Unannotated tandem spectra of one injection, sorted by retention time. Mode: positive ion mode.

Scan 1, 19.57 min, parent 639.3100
 Peak m/z        RA
  526.243         3
  581.402        14
  582.341       100
  583.249        64
  584.072         3

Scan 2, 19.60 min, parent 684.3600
 Peak m/z        RA
  137.131         4
  149.044        20
  167.056         9
  182.858         4
  221.083        42
  221.889         5
  223.062         6
  225.042        23
  239.094        27
  281.050        14
  284.965         4
  285.007        18
  295.078         5
  299.059        17
  341.016        75
  355.068        84
  359.026       100
  400.982        14
  416.255         4
  418.997         6
  429.086        81
  526.169         6
  571.799         4
  582.242        29
  583.245        89
  637.858         5
  638.301        12
  639.307        91

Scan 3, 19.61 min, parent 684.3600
 Peak m/z        RA
  340.997         2
  355.114         4
  429.102        19
  638.414        25
  639.348       100
  639.969         4

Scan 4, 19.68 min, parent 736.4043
 Peak m/z        RA
  183.990       100
  184.940        19
  185.948         8
  350.044         2
  398.118         2
  498.721         2
  509.935         2
  551.542        32
  595.522         3
  601.497         3
  615.420         3
  616.839         3
  637.278        46
  638.307        11
  665.707         2
  670.533         2
  676.960         5
  677.783         5
  692.442         5
  694.223         4
  695.125         4
  700.366         3
  717.566         3
  718.463        11
  719.302        30

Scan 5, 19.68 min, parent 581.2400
 Peak m/z        RA
  147.116         4
  239.046         4
  295.109         2
  337.023        18
  338.026         2
  393.085        33
  394.089         4
  469.116        16
  470.119         3
  525.178        79
  526.182        17
  581.241       100

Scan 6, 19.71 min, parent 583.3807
 Peak m/z        RA
  163.111         3
  219.173       100
  337.022         4
  338.026         5
  339.027         4
  393.084         3
  394.087         7
  395.089         7
  470.117         2
  471.120         5
  526.181         7
  527.183        28

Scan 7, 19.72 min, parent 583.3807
 Peak m/z        RA
  219.150       100
  454.147         2
  510.086         3
  525.266         3
  526.255        26
  527.212        54

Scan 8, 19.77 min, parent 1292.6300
 Peak m/z        RA
  381.127         2
  688.119         3
  726.417         5
  741.673        10
  872.674         8
  960.605         8
  964.645         8
  965.757         3
  974.609       100
 1012.764         4
 1089.830         8
 1106.601         4
 1121.740         2
 1173.975         7
 1198.675         6
 1204.384        12
 1205.891        11
 1232.923         6
 1235.062         3
 1252.719        11
 1257.200        17
 1270.963         5
 1274.454         4
 1275.185         5
 1276.005         3

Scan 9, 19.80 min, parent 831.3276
 Peak m/z        RA
  116.968        40
  131.054         4
  139.834         4
  151.092         5
  184.072        61
  195.035       100
  241.950         5
  322.243         5
  454.262         5
  469.101         8
  481.547         6
  510.188         5
  525.161        18
  554.141         5
  581.232        10
  598.145         4
  651.343         5
  651.513         6
  654.969         5
  743.445         6

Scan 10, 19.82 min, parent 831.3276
 Peak m/z        RA
  184.105         5
  194.966       100
  525.286         3
  604.472         2
  645.605         9
  646.674        18
  659.352         3
  689.681         4
  690.622         5
  697.655         3
  732.484         4
  743.703         4
  744.643         3
  771.511         5
  772.522         3
  795.042         5
  812.717        18
  813.600        10
  814.699         3

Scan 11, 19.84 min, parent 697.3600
 Peak m/z        RA
  183.966         2
  325.264         5
  407.152         2
  467.298         2
  503.466         3
  512.522        12
  517.451         3
  573.632        12
  596.375         2
  599.512        16
  623.506         5
  636.295         2
  637.347       100
  638.341        14
  639.388        10
  641.432         4
  652.159         7
  653.458         4
  659.374         3
  667.159         5
  678.933         5
  679.589        11
  680.488         2

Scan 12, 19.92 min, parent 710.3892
 Peak m/z        RA
  365.277        11
  444.172         9
  525.357        28
  528.276        11
  569.403        10
  580.387        14
  590.871         9
  593.581        10
  612.418        12
  622.377         9
  623.964        13
  629.572        12
  637.290        75
  638.417        15
  647.703        17
  650.222        14
  651.326        29
  652.354        16
  653.213         9
  654.656         9
  665.506        20
  666.336        16
  669.236        15
  674.371         9
  678.503        29
  682.561        19
  692.444       100
  693.505        58

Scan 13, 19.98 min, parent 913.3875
 Peak m/z        RA
  281.134        12
  406.304        14
  519.428        13
  591.627        28
  611.304        12
  629.379        15
  635.364        13
  653.574        24
  659.313        12
  692.571        13
  708.569        14
  722.783        12
  723.729        19
  728.034        21
  728.760        24
  757.481        13
  773.539        22
  799.612        14
  825.813        52
  826.579        44
  850.559        22
  851.879        18
  853.530        17
  854.782        26
  877.488        24
  879.634        13
  895.807       100
  905.301        13

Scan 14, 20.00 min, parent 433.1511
 Peak m/z        RA
  127.054         4
  141.101         4
  208.956         3
  210.890         4
  215.094         8
  223.066         4
  226.989         3
  244.960         3
  271.147        15
  275.165         6
  279.069        26
  289.226         4
  293.214         3
  307.341         2
  313.120         3
  319.010         4
  320.940        46
  322.894        23
  335.153       100
  336.019         2
  375.292         3
  377.084        94
  378.043         3
  414.439         3
  415.298        12
  416.262         7

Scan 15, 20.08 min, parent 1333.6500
 Peak m/z        RA
  487.446        40
  503.496        75
  546.372        37
  633.360        67
  697.435        67
  705.400        33
  851.640        92
  918.544        58
  993.932        47
 1014.822        99
 1047.662        76
 1050.559        77
 1059.990        56
 1069.443        69
 1245.721        66
 1247.242        85
 1248.508       100
 1258.077        68
 1264.933        38
 1274.160        53
 1275.314        74
 1277.666        28
 1297.493        91
 1298.369        25
 1305.169        82

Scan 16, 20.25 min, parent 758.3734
 Peak m/z        RA
  183.978       100
  208.078         4
  265.150         4
  281.049        76
  283.210         9
  341.042        14
  355.043        13
  392.290         5
  415.178         4
  429.079        43
  438.302         5
  503.088        76
  504.281         4
  551.632         4
  573.535         9
  574.595         6
  617.574         6
  655.715         4
  660.708         6
  676.358         5
  682.228         4
  697.797        11
  698.667        28
  699.636         7
  700.544         4
  723.545         5
  740.353        26
  741.616        36

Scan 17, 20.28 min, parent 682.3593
 Peak m/z        RA
  393.082         3
  525.176        17
  581.239       100
  637.301        44

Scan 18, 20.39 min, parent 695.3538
 Peak m/z        RA
  175.119        11
  184.069        16
  185.044        14
  233.103        13
  291.319        19
  299.940        28
  329.170        15
  397.211        11
  510.546        27
  531.494        10
  551.706        22
  552.570        10
  571.510        19
  594.460        27
  596.059        15
  597.602        49
  619.477        10
  622.416        13
  632.578        22
  635.525        21
  636.560        13
  637.589        22
  650.855        10
  659.462        31
  676.609        27
  677.513       100
  678.563        21
  686.649        43

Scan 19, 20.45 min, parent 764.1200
 Peak m/z        RA
  184.044        46
  185.027        12
  343.253         9
  401.266         8
  459.279         9
  476.368         9
  577.610        16
  578.587        39
  579.608       100
  580.903         8
  605.556         7
  606.245         8
  623.600        43
  634.425         8
  639.315         9
  662.648         7
  665.558         7
  666.504         9
  701.394         8
  703.515        10
  704.420        20
  705.576         9
  728.422        10
  729.479         8
  732.550         9
  745.655        29
  746.567        47
  747.468        10

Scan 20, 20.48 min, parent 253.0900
 Peak m/z        RA
  109.060         2
  111.033         2
  123.116         6
  127.154         3
  139.135         2
  151.100         2
  153.132         3
  165.178         4
  167.955         3
  169.013         7
  175.087         7
  177.110         4
  179.148         5
  193.132        12
  193.992         4
  195.073        51
  195.824         3
  207.242        14
  211.028        72
  212.259         3
  217.257        17
  225.164         6
  235.137       100
  236.094         6

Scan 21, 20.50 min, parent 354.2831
 Peak m/z        RA
  103.067       100
  175.032        72
  266.942         3
  309.232         3
  319.307         3
  336.269        16
  337.240        48

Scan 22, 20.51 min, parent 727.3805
 Peak m/z        RA
  133.973         6
  184.072        16
  219.173        42
  247.256         8
  306.974         8
  367.207         6
  369.179        29
  557.206        17
  607.561        10
  613.264        70
  629.577         6
  669.328       100
  671.053         7
  678.381         6

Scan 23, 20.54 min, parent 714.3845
 Peak m/z        RA
  181.025         4
  245.092         3
  283.108         4
  283.262         3
  313.118        12
  369.181        54
  557.203        30
  613.265       100
  669.328        93

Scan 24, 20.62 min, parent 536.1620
 Peak m/z        RA
  104.106         8
  147.065         4
  149.044        56
  167.054        11
  173.079         2
  184.072        16
  221.083        13
  223.062        10
  225.041         4
  239.093         6
  281.049        77
  299.060       100
  326.964         6
  341.016         9
  344.974        24
  355.069         3
  359.026        15
  415.034        43
  503.107         2

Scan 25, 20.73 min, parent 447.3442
 Peak m/z        RA
   83.108         2
   99.085        10
  141.059        73
  149.133         5
  177.047         3
  289.074       100
  290.039         2
  293.308         3
  307.176        41
  316.200         2
  331.340         2
  335.119         3
  341.121         2
  342.099         5
  343.050         2
  347.308         2
  359.901         3
  361.251         3
  373.272         2
  384.291         6
  387.377         6
  389.330         6
  391.115         9
  402.304         4
  419.503         3
  429.348        27
  431.110        70

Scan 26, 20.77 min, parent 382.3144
 Peak m/z        RA
  103.053       100
  105.010         2
  175.073        57
  181.103         3
  205.167         2
  247.122         2
  261.148         3
  268.222         3
  271.276         3
  290.268         6
  307.336         2
  308.164         3
  312.114         2
  319.323         9
  322.356         5
  323.366         6
  325.375         5
  327.266         3
  329.270         2
  336.104         6
  337.289        28
  338.170         2
  346.385         7
  347.179         7
  350.684         4
  354.243         5
  364.234        50
  365.276        23

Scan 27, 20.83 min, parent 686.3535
 Peak m/z        RA
  184.076         4
  341.038         7
  342.143         8
  343.151         8
  355.133         9
  356.094         5
  357.021        16
  429.081        48
  430.070        43
  431.058       100
  432.160        13
  545.431         6
  546.329        22
  565.234         3
  587.535         3
  588.541         4
  605.348         4
  623.480         9
  626.436         5
  627.444         4
  628.437         3
  650.289         4
  651.471         3
  654.404         4
  667.528         4
  668.615        29
  669.492        71
  670.238         4

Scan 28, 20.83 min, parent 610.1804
 Peak m/z        RA
  149.044        16
  167.054         3
  184.072        47
  185.076         7
  193.121         3
  221.083        27
  239.094        13
  266.997         6
  281.050        14
  285.008        30
  299.060        19
  344.975         5
  355.068       100
  400.983        13
  415.034         9
  418.992         6

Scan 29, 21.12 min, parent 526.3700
 Peak m/z        RA
  104.106        47
  105.110        15
  184.072       100
  185.076        37
  186.077        25
  283.261         2
  343.311         2
  470.117         3
  508.363        11
  526.374        22

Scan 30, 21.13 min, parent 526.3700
 Peak m/z        RA
  183.989        17
  185.013         7
  185.972         4
  506.383         4
  507.439        14
  508.382       100
  509.336         4

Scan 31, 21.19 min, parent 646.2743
 Peak m/z        RA
  225.946        75
  226.954         8
  288.971         4
  289.998         4
  305.974        21
  344.084         4
  346.112        15
  364.173         4
  461.340         4
  481.420         4
  505.355        17
  506.411        72
  507.450         4
  525.137         5
  544.397        10
  555.203         4
  569.328         4
  586.479         9
  587.528         9
  588.492         5
  601.555         4
  602.506        50
  603.373         4
  610.434         8
  611.532         7
  628.325       100
  629.353        19
  637.370        31

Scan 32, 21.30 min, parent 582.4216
 Peak m/z        RA
  283.180         9
  284.028         4
  284.836         2
  309.346         2
  371.132         4
  441.377        14
  449.483         3
  465.412         2
  470.147         4
  483.123         3
  501.512         5
  519.409        22
  522.426         2
  523.367         6
  524.402       100
  525.195        18
  526.222        85
  527.222         7
  536.862         2
  537.519        17
  541.160         2
  546.421         2
  552.305         3
  564.386        27
  565.508        38
  566.494         2

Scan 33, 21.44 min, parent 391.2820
 Peak m/z        RA
  113.068        31
  148.932       100
  166.942        22
  195.023         4
  261.185        19
  279.055        95
  285.236         2
  328.224         2
  346.232         3
  347.331         2
  373.226        17

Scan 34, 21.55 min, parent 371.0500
 Peak m/z        RA
  129.027         8
  147.024         7
  161.077         2
  195.029        26
  203.137         2
  241.062         8
  259.177        30
  268.293         3
  269.011         4
  294.995        12
  309.367         6
  310.969        11
  313.111         3
  325.396         5
  326.319         2
  329.019       100
  330.054         3
  352.427         6
  353.183        27
  354.176         4
  355.096        21

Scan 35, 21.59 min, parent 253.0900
 Peak m/z        RA
  100.135         2
  111.151         9
  121.141         4
  151.138         5
  169.071         5
  177.026         8
  193.085        20
  194.074         3
  195.023        38
  195.856         2
  197.123        17
  207.247        18
  208.246         2
  211.028        70
  211.754         3
  217.166        18
  225.211         4
  234.242         3
  235.213       100
  236.208         4

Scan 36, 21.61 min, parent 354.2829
 Peak m/z        RA
  103.066       100
  175.028        73
  267.045         2
  309.243         3
  318.329         3
  319.345         2
  336.297        14
  337.248        35

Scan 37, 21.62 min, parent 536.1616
 Peak m/z        RA
  104.106         6
  147.065         5
  149.044        66
  167.054        16
  184.072        14
  221.083        11
  223.062         8
  225.041         7
  239.093         5
  281.049        75
  283.029         3
  299.060       100
  326.964         9
  341.016         9
  344.974        35
  355.067         2
  359.026        14
  415.034        16
  417.858         2

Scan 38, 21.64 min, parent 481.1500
 Peak m/z        RA
   99.026        23
  104.107         2
  112.999        10
  117.036         5
  128.976         6
  147.020         2
  159.020         4
  181.007         7
  184.072         4
  211.018        97
  215.082        14
  229.028       100
  274.989        57
  369.164         3
  425.092         7
  463.145         3
  481.155        13

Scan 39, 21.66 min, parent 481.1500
 Peak m/z        RA
  184.009         3
  210.966        21
  228.978        63
  229.827         3
  275.000       100
  309.015         7
  369.174         9
  387.157         4
  425.096        79
  435.381         5
  436.442         3
  463.171        10

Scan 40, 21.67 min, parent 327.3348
 Peak m/z        RA
   95.085         4
   97.101         3
   98.984       100
  113.138         3
  120.125         3
  133.162         3
  174.991        19
  186.085         3
  187.960         3
  193.101         3

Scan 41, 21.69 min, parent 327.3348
 Peak m/z        RA
  175.043         9
  197.044         3
  239.258         3
  249.147         2
  250.929       100
  251.918         4
  253.142         8
  267.226        14
  271.162         3
  282.323         7
  285.025         2
  291.252         4
  295.352         4
  309.155        25
  310.218         2

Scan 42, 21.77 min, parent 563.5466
 Peak m/z        RA
  222.250         2
  265.278         5
  282.264       100
  283.174         3
  308.346         2
  341.279         3
  342.328         6
  419.433         2
  421.350         3
  434.144         2
  446.507         3
  449.293         3
  461.492         2
  500.477         3
  503.454        13
  504.432        10
  505.357         3
  507.358         6
  545.611        21
  546.490         5
  555.482         3

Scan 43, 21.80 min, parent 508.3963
 Peak m/z        RA
  100.111         5
  104.106        65
  109.100         4
  124.999        19
  149.022        52
  155.011         4
  163.014        31
  164.017        11
  181.026        13
  184.072        25
  240.286         4
  312.295         6
  367.318        41
  447.283        13
  448.288       100
  449.291        31

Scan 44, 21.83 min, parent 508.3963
 Peak m/z        RA
  305.134         3
  307.181        26
  367.279        13
  445.320       100
  446.032         3
  448.399         4
  449.325         2
  463.320        36
  490.355        14

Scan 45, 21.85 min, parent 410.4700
 Peak m/z        RA
  123.031         1
  216.942        30
  292.249         1
  335.261         1
  347.286         2
  350.167         2
  351.318         1
  354.288         1
  365.287         3
  366.167         1
  369.067         2
  392.249         7
  393.211         5
  410.475       100

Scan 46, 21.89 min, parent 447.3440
 Peak m/z        RA
   85.072        17
  141.046        73
  148.988         7
  163.076         3
  181.018         3
  275.227         3
  288.343         8
  289.104       100
  290.032         3
  293.358         4
  307.179        31
  308.157         3
  311.344         8
  335.334         4
  339.245         3
  342.246         3
  384.213         7
  385.414         3
  386.709         4
  388.471         3
  389.412         5
  391.187         8
  402.308        13
  403.385         6
  411.218         6
  429.261        32
  430.289        15
  431.095        69

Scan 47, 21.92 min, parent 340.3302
 Peak m/z        RA
  123.071        14
  149.195         5
  165.193         7
  182.099         5
  183.207         8
  191.005         6
  194.146         7
  196.113         6
  209.107         9
  212.254         7
  237.205         7
  241.166         8
  248.244         6
  253.249         7
  265.323        10
  266.288        25
  267.237        10
  277.257         6
  280.340        29
  281.292        17
  295.227        39
  296.133         9
  298.217        21
  299.109         7
  304.202        13
  312.300         8
  322.333       100
  323.229        49

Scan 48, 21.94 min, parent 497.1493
 Peak m/z        RA
  104.091         5
  184.042        15
  184.945         3
  210.982        12
  231.118         4
  269.004         3
  325.122         9
  329.169         3
  347.135         2
  385.217         3
  387.211         3
  403.199        19
  434.498         3
  437.361         2
  441.117       100
  451.503         7
  452.404         7
  461.462         2
  478.391        35
  479.384        36
  480.466         6

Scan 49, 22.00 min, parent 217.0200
 Peak m/z        RA
  115.046        11
  129.037        11
  131.139         5
  135.095         5
  139.070         4
  147.107        22
  155.150        54
  157.152        84
  158.068        17
  172.116         6
  173.087        82
  174.047         9
  175.145        19
  176.064        63
  181.036         2
  181.992         5
  183.181         5
  185.144         2
  194.019         2
  198.250         9
  199.112       100
  200.087         7

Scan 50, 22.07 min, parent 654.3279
 Peak m/z        RA
  283.167         3
  342.367         2
  397.256         2
  398.325         5
  467.454         2
  469.367         8
  498.204         2
  535.450         2
  537.519         3
  555.524         3
  567.418         3
  573.488         5
  578.523         2
  591.573        18
  594.519         4
  595.731         3
  596.722         9
  597.613         3
  598.412        16
  608.798         4
  609.626        11
  610.456         2
  618.443         4
  619.419         9
  636.348        22
  637.358       100

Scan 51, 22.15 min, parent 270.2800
 Peak m/z        RA
  123.073         4
  124.151         2
  135.094         2
  165.193         2
  195.233         3
  204.198         2
  210.164         4
  211.057         2
  214.191         3
  217.222         3
  224.122         2
  225.245         3
  234.223        11
  235.282         6
  238.267         4
  252.219       100
  253.194        48

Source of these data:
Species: Mus musculus
Acquired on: LTQ Orbitrap Velos
Run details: method: lipidomics LC-MS/MS positive mode, LTQ Orbitrap Velos; material: lung; time: 1 days
Data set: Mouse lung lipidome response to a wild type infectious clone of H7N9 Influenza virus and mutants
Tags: omics, lipidomics, H7N9
Repository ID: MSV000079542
